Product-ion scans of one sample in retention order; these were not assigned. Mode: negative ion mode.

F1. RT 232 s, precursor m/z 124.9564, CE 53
strong (>30%): 91.992 96.961
medium (5-30%): 61.988 70.061 89.917 91.986

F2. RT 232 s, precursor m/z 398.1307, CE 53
strong (>30%): 61.988 91.989 91.995 253.949

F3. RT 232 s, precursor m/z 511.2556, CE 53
strong (>30%): 79.958 511.257
medium (5-30%): 120.898 133.910 158.180 159.063 220.815 263.280 347.986

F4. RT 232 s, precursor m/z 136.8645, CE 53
strong (>30%): 91.988 91.993 110.922 136.865

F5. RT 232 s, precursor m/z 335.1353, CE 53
strong (>30%): 76.216 76.374 87.820 91.989 93.266 94.998 208.752 229.159

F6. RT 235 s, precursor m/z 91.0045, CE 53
strong (>30%): 58.816 59.025 74.604

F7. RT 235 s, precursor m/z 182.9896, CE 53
strong (>30%): 68.996
medium (5-30%): 112.987

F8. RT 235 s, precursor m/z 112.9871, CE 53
strong (>30%): 68.996

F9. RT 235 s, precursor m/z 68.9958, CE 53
strong (>30%): 54.735 63.137

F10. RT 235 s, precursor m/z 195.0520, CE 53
strong (>30%): 56.067 59.014 60.085 68.906 71.014 79.958 189.923

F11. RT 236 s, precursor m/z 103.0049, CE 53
strong (>30%): 59.014
medium (5-30%): 61.989 89.572 97.622

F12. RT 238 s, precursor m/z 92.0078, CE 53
strong (>30%): 51.911 60.623 69.643

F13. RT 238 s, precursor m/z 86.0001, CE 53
strong (>30%): 86.000
medium (5-30%): 50.558 69.457 69.718 78.751

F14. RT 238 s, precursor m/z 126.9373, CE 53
strong (>30%): 82.947 91.989
medium (5-30%): 62.988

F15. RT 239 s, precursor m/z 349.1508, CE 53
strong (>30%): 91.989 91.995
medium (5-30%): 96.104 349.154

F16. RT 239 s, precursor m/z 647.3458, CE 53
strong (>30%): 91.990 92.949 102.020 109.146 193.988 272.143 357.200 647.349

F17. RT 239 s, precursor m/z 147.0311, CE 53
strong (>30%): 50.661 51.292 76.339 91.988 91.994 116.721 143.410

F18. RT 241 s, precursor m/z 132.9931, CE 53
strong (>30%): 68.996
medium (5-30%): 54.954 88.900 91.987 91.994 112.987

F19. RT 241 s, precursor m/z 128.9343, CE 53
strong (>30%): 73.859 82.151 84.944 87.412 90.656 91.990
medium (5-30%): 55.471 62.511 62.643 77.613 81.957

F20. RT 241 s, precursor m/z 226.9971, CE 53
strong (>30%): 53.247 53.691 78.289 80.607 91.992 97.154 100.603

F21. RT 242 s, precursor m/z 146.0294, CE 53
strong (>30%): 54.776 66.773 75.483 82.095

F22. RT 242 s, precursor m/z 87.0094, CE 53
strong (>30%): 84.487

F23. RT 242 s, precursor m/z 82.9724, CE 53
strong (>30%): 59.720 60.839 63.553 70.745 74.065

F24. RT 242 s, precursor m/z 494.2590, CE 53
strong (>30%): 79.958 91.991 494.258
medium (5-30%): 97.059 129.050 190.189 215.832 270.004

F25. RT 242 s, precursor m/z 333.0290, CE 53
strong (>30%): 91.992 133.031 161.027 241.281
medium (5-30%): 100.124 178.020

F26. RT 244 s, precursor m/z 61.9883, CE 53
strong (>30%): 61.988

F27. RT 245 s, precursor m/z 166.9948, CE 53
strong (>30%): 68.996 91.991
medium (5-30%): 61.091 70.090 90.979 107.028 126.878 139.844

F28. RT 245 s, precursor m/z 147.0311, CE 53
strong (>30%): 56.840 69.478 74.402 77.695 78.985 91.990 95.733

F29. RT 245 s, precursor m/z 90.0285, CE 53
strong (>30%): 52.921 58.301 62.678 70.185 75.739 90.029

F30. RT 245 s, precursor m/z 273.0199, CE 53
strong (>30%): 68.996 91.988 91.994 116.006 134.029 195.124 248.747

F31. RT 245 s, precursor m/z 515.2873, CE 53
strong (>30%): 79.958 91.992 515.282
medium (5-30%): 56.014 81.954 106.982 219.807 301.945 407.283

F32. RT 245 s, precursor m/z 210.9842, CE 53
strong (>30%): 54.527 58.096 70.391 72.358 88.576 91.989 91.994 92.306 97.789

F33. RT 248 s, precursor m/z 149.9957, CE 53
strong (>30%): 91.993 106.006 149.996
medium (5-30%): 56.966

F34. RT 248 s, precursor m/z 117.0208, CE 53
strong (>30%): 73.030
medium (5-30%): 81.868 91.990 99.010 117.021

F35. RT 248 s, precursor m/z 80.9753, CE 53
strong (>30%): 64.995 71.827

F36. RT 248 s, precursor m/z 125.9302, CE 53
strong (>30%): 52.283 62.446 74.097 91.991 125.931

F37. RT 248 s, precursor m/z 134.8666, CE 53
strong (>30%): 89.025 91.990 92.026 134.867
medium (5-30%): 65.015 91.995 102.937 117.120

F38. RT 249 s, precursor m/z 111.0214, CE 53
strong (>30%): 54.804 64.186 64.617 74.657 80.657 84.437

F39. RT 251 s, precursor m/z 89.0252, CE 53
strong (>30%): 89.025
weak (<5%): 71.014 87.010

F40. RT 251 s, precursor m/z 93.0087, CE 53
strong (>30%): 65.015 65.999 74.900 82.897 93.011

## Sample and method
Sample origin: Mus musculus
MS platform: Thermo Q Exactive Orbitrap
Material: duodenum intestinal content
Run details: chromatography: HILIC; Merck SeQuant ZIC-HILIC (150 x 2.1 mm, 5 µm)
Title: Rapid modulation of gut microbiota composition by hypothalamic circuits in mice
